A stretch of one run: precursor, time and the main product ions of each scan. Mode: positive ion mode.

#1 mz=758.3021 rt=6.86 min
758.3051	88
430.1258	5
429.1245	23
428.1213	100
353.1712	9
291.0727	7
269.0897	7
174.0495	3

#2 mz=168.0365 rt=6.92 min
168.0369	56
151.0835	20
151.0788	14
151.0522	7
151.0105	100
150.0626	20
149.0809	14
141.0505	8
125.0864	39
124.0851	17
123.0917	9
113.0609	9
111.0451	7
109.0724	7
93.0757	12
90.0629	7
89.0659	12
72.0856	10

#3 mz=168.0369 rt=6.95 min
168.0371	100
152.0139	6
151.0950	58
151.0119	92
150.9399	12
150.0913	20
150.0609	20
139.1073	9
125.0878	24
124.0845	29
109.0060	12
108.0472	10
93.0700	15
86.0602	8

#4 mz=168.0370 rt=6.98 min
168.0368	23
152.0998	9
152.0410	13
151.0914	9
151.0120	100
150.0596	9
140.0467	9
133.0885	16
130.0824	7
126.0648	9
125.1024	7
125.0824	10
124.0840	13
110.0754	12
109.0019	11
107.0701	11
89.0584	12
84.0511	10

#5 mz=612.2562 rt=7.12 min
356.1857	3
355.1848	5
337.1848	3
313.1747	6
296.1715	6
295.1670	38
277.1562	9
268.1765	3
267.1703	15
258.0729	8
249.1615	10
241.0690	18
240.0637	100
209.1266	3
207.1170	4
146.0220	3
121.0280	11
120.0449	14

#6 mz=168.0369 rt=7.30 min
168.0360	41
152.0753	10
152.0042	8
151.0951	18
151.0112	100
150.8081	4
150.0864	4
150.0621	9
149.0921	7
126.0822	24
126.0558	7
125.0812	10
110.0712	8
96.0836	8
94.0313	7
89.0678	8
82.9540	8
82.0261	6

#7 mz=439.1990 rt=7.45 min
439.2021	100
419.1854	2
418.1841	14
417.1886	7
416.1851	28
398.1739	2
306.0523	3
304.0610	6
295.1489	1
288.0271	1
209.0951	1
208.0981	2

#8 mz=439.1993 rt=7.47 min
439.2015	100
419.1839	1
418.2440	1
418.1827	15
417.1888	7
416.1850	35
306.0612	3
304.0613	6

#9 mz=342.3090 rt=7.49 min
283.2812	19
282.2778	100
265.2518	17
247.2401	11
156.1384	3
135.1153	5
111.1171	3
97.1036	3
95.0864	3
83.0870	3

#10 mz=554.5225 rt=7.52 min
554.5256	100
313.1802	3
297.1870	2
295.1685	1
279.1753	1
255.2428	1
239.0814	1
213.1302	1
185.1690	1
184.1687	13
159.0781	1

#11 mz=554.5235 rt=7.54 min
554.5254	100
313.1765	1
185.1723	1
184.1682	12

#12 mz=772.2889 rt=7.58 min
772.2914	58
401.1038	3
400.0977	26
399.0944	100
396.1856	10
395.1826	38
336.1641	4
335.1603	17
313.1783	3
160.0350	5

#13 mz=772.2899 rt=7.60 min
772.2924	61
401.0993	4
400.0972	24
399.0944	100
396.1834	10
395.1808	38
336.1621	4
335.1594	16
160.0364	5

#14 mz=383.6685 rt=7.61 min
314.1816	6
313.1780	33
295.1678	9
267.1727	3
241.0683	18
240.0643	100
162.0172	3
120.0447	4
105.0331	4

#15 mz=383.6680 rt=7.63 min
314.1816	7
313.1778	30
295.1672	10
241.0677	18
240.0639	100
162.0178	3
120.0440	3
105.0331	4

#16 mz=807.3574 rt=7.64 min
807.3603	100
552.2532	8
492.2348	15
450.2381	4
432.2219	12
414.2185	6
360.1014	4
359.1017	8
355.1843	6
313.1799	25
295.1657	56
277.1544	6
267.1745	23
253.1271	4
240.0659	49
148.0711	5
138.0604	4
120.0446	20

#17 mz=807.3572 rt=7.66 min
807.3575	100
552.2574	9
510.2501	7
492.2382	8
432.2228	10
414.2018	13
359.0972	13
355.1860	6
313.1791	50
296.1718	6
295.1996	8
295.1678	62
277.1541	13
267.1724	22
249.1636	8
241.0681	11
240.0625	78
120.0411	11

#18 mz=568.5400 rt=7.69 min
568.5424	100
385.3770	1
185.1722	2
184.1693	16

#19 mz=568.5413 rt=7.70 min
568.5435	100
385.3780	1
185.1723	2
184.1696	14

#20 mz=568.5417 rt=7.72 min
568.5438	100
385.3773	1
185.1723	2
184.1695	17

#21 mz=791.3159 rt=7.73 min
492.2386	12
432.2137	29
414.2032	19
359.1005	30
355.1867	8
337.1761	8
313.1791	21
296.1709	23
295.1671	95
277.1550	16
268.1747	9
267.1722	51
253.1205	8
249.1618	12
241.0673	14
240.0637	100
120.0434	31
105.0345	8

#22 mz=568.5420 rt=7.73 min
568.5436	100
385.3770	1
185.1713	2
184.1695	17

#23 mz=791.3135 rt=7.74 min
492.2358	12
433.2139	8
432.2136	32
414.2028	20
359.0987	27
355.1922	9
337.1757	7
313.1790	23
296.1718	18
295.1671	100
277.1556	18
268.1779	9
267.1715	45
253.1208	10
241.0676	20
240.0640	98
120.0439	30
105.0341	9

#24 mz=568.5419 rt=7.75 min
568.5436	100
385.3771	1
185.1715	1
184.1697	14

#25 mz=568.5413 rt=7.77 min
568.5427	100
385.3777	1
185.1725	2
184.1693	14

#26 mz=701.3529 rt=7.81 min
645.3049	3
644.3072	14
643.3004	31
314.1816	4
313.1778	18
295.1674	7
272.1096	17
271.1066	100
253.0959	5
135.0635	9
134.0598	76

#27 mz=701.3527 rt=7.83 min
644.3042	14
643.3033	32
314.1824	4
313.1776	21
295.1671	6
272.1097	18
271.1069	100
253.0951	5
135.0625	7
134.0599	71

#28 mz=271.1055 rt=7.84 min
253.2126	5
248.0271	8
228.1189	6
207.1171	6
195.1482	5
189.1634	5
184.9927	5
181.1199	5
173.1255	5
150.9326	5
137.1356	5
135.0634	6
134.0596	100
116.0501	6
109.1057	9
109.0662	5
95.0886	6
71.0917	7

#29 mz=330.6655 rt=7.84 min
313.1763	11
295.1674	4
271.1062	13
135.0636	8
134.0600	100
120.0455	4

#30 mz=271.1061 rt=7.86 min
253.1715	3
253.1273	5
239.0954	4
237.2189	6
210.9625	9
189.1580	4
166.0947	4
158.1504	3
150.0621	4
135.0612	6
134.0595	100
95.0480	3
91.0542	5
81.0712	5

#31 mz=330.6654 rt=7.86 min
313.1793	14
295.1683	4
271.1059	14
253.0954	4
135.0629	11
134.0601	100
120.0449	4

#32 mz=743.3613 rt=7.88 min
686.3156	34
685.3129	64
626.2973	11
625.2925	27
565.2729	13
355.1884	13
313.1788	30
296.1710	12
295.1685	42
277.1584	9
271.1065	41
267.1736	24
254.0993	16
253.0956	100
249.1642	7
234.1126	23
135.0605	5
134.0602	92

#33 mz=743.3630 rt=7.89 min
686.3163	38
685.3140	97
626.2986	12
625.2932	35
565.2697	21
355.1901	14
313.1792	44
296.1722	11
295.1686	47
277.1582	12
272.1074	9
271.1057	45
267.1716	26
254.0988	14
253.0961	100
234.1102	28
135.0617	11
134.0600	96

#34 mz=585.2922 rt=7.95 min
297.1855	16
279.1731	10
272.1123	5
271.1070	24
269.1891	22
255.1361	7
254.0993	5
253.0963	16
241.1202	5
229.1219	9
213.1271	6
211.1112	4
203.1067	5
201.1246	5
159.0809	7
135.0630	7
134.0598	100
120.0439	4

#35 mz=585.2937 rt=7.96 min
297.1807	15
295.1692	4
279.1733	11
271.1064	21
270.1938	4
269.1880	21
267.1730	4
253.0952	16
251.1786	4
241.1199	6
229.1210	9
213.1248	6
211.1072	4
201.1265	4
159.0798	8
135.0636	10
134.0598	100
120.0431	4

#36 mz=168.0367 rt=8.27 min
168.0366	52
166.1023	6
152.0041	6
151.0929	22
151.0425	9
151.0114	100
139.0862	8
128.0724	5
127.0688	7
126.0714	7
125.0913	6
125.0424	7
109.0683	11
109.0025	18
89.0640	8

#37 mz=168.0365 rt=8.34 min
152.0133	7
151.0833	30
151.0596	13
151.0112	100
150.9838	4
150.0863	6
137.8674	4
133.0853	4
132.9248	7
126.0624	3
125.0901	10
125.0712	6
123.0917	5
120.9771	7
110.0336	3
89.0828	8
89.0581	13

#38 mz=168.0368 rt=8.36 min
168.0354	60
152.0041	15
151.0850	17
151.0376	5
151.0120	100
150.0839	6
150.0630	11
126.8336	4
126.0937	8
126.0780	5
125.0858	27
124.9734	6
124.0883	6
110.0586	6
109.0682	7
89.0584	4
82.0285	23

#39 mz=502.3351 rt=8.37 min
502.3388	8
426.2928	13
425.2892	57
369.2272	8
314.1667	21
313.2039	6
313.1646	98
257.1018	12
254.1442	13
253.1425	74
239.0896	31
215.0904	11
198.0806	11
197.1081	8
197.0799	100
180.0734	6
179.0699	26
151.0733	7

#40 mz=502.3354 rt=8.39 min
502.3306	8
426.2923	14
425.2889	56
369.2241	6
337.1733	6
314.1674	12
313.1625	76
257.1023	14
255.1539	8
254.1425	14
253.1418	72
239.0896	29
215.0900	13
199.0950	6
198.0827	15
197.0805	100
179.0685	28
151.0748	12

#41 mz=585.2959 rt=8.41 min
315.1942	3
297.1832	5
295.1654	3
272.1089	8
271.1066	49
135.0628	12
134.0596	100

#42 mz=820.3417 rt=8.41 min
820.3465	10
552.2594	4
492.2346	3
432.2138	7
414.2076	4
388.1268	6
355.1903	3
313.1781	4
296.1696	6
295.1674	18
277.1578	4
270.0934	16
269.0909	100
267.1732	10
134.0594	10
120.0449	4

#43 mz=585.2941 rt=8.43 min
315.1938	4
297.1825	5
272.1092	10
271.1065	50
135.0626	11
134.0599	100

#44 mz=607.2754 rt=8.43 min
607.2767	40
338.1785	8
337.1752	39
294.0901	21
293.0884	100
160.0356	4

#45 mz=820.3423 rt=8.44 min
820.3398	9
552.2573	4
432.2137	7
414.2083	4
388.1259	5
313.1779	6
296.1736	4
295.1662	19
277.1557	4
270.0934	18
269.0910	100
267.1718	10
134.0600	13
120.0443	6

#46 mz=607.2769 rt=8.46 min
607.2766	45
338.1801	8
337.1755	37
294.0921	18
293.0882	100
160.0357	4

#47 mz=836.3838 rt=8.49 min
779.3308	8
778.3313	15
406.1405	5
313.1781	4
270.0939	18
269.0909	100

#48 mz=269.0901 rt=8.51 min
269.0886	100
260.7935	4
256.0482	7
252.0307	7
251.1089	16
251.0817	35
251.0313	9
247.9919	7
246.8693	13
210.8728	11
199.1420	7
133.1082	9
133.0646	15
117.0909	9

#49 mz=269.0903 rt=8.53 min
269.0905	100
252.0813	6
251.1952	9
251.1417	8
251.0786	14
250.1629	6
247.0252	14
228.0347	6
216.1781	15
195.1065	6
187.1320	8
180.0833	9
155.0707	6
149.0556	7
139.0745	8
135.0393	8
123.0410	9
121.0974	9

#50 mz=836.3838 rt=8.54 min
779.3355	10
778.3318	19
406.1392	5
313.1784	5
270.0944	18
269.0912	100

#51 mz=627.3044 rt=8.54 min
627.3057	10
430.2366	8
412.2241	4
297.1816	6
279.1721	8
272.1099	12
271.1063	67
269.1883	11
253.0948	7
251.1776	5
241.1912	3
241.1185	4
209.1281	3
147.1155	4
135.0622	11
134.0599	100
120.0447	4

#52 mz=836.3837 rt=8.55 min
779.3364	11
778.3317	23
406.1400	6
313.1787	5
270.0941	17
269.0911	100

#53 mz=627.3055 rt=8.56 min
627.3118	8
431.2398	3
430.2383	10
297.1849	8
279.1719	7
272.1103	11
271.1060	69
269.1891	10
253.0946	7
251.1782	3
241.1192	3
237.1251	3
209.1316	3
171.1165	4
147.1170	4
135.0628	12
134.0598	100
120.0442	4

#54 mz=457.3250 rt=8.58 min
455.2263	8
440.3465	14
439.3377	79
334.2789	7
333.2738	35
309.1667	25
262.2560	18
261.2562	100
254.1087	7
253.1386	9
253.1075	35
235.1051	13
235.0967	14
207.1009	8
205.1932	8
165.0902	12
151.1460	7
151.0958	13

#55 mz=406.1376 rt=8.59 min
314.1703	4
313.1786	8
287.2489	4
285.0825	16
284.2616	4
271.0988	4
270.0875	9
269.0908	100
262.1740	5
251.0472	10
239.1107	5
152.0360	7
149.1360	5
135.0611	7
134.0589	55
109.0642	5
93.0700	5
92.9148	4

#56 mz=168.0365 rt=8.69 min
168.0352	91
151.0842	9
151.0132	100
150.9377	6
150.0647	9
135.0002	6
127.0488	7
126.0883	15
123.0798	12
121.1063	7
109.1037	7
109.0764	14
109.0020	7
108.0412	6
108.0081	4
89.0641	9
83.0320	9
82.0316	8

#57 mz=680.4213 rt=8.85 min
680.4213	49
679.5934	1
679.4929	5
679.4189	100

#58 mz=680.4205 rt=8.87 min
680.4203	100
678.4105	1
548.3202	1
490.3268	1
336.1756	2

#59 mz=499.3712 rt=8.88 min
499.3719	5
422.3233	15
350.1937	5
313.1649	3
311.2020	13
310.1987	100
309.1883	5
308.1811	14
272.1474	3
264.1947	3
255.1373	7
254.1373	70
252.1223	3
236.1269	12
234.1138	13
208.1354	5

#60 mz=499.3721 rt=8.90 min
499.3687	6
422.3229	16
350.1917	4
313.1658	4
311.2047	21
310.1991	100
309.1850	5
308.1841	17
264.1955	3
255.1393	14
254.1365	78
252.1198	4
236.1265	17
235.1188	4
234.1114	17

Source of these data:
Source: Euphorbia milii
MS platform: Maxis II q-TOF
Preparation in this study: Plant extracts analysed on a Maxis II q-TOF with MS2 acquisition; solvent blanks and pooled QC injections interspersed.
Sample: material: stem
Title: Various plant parts
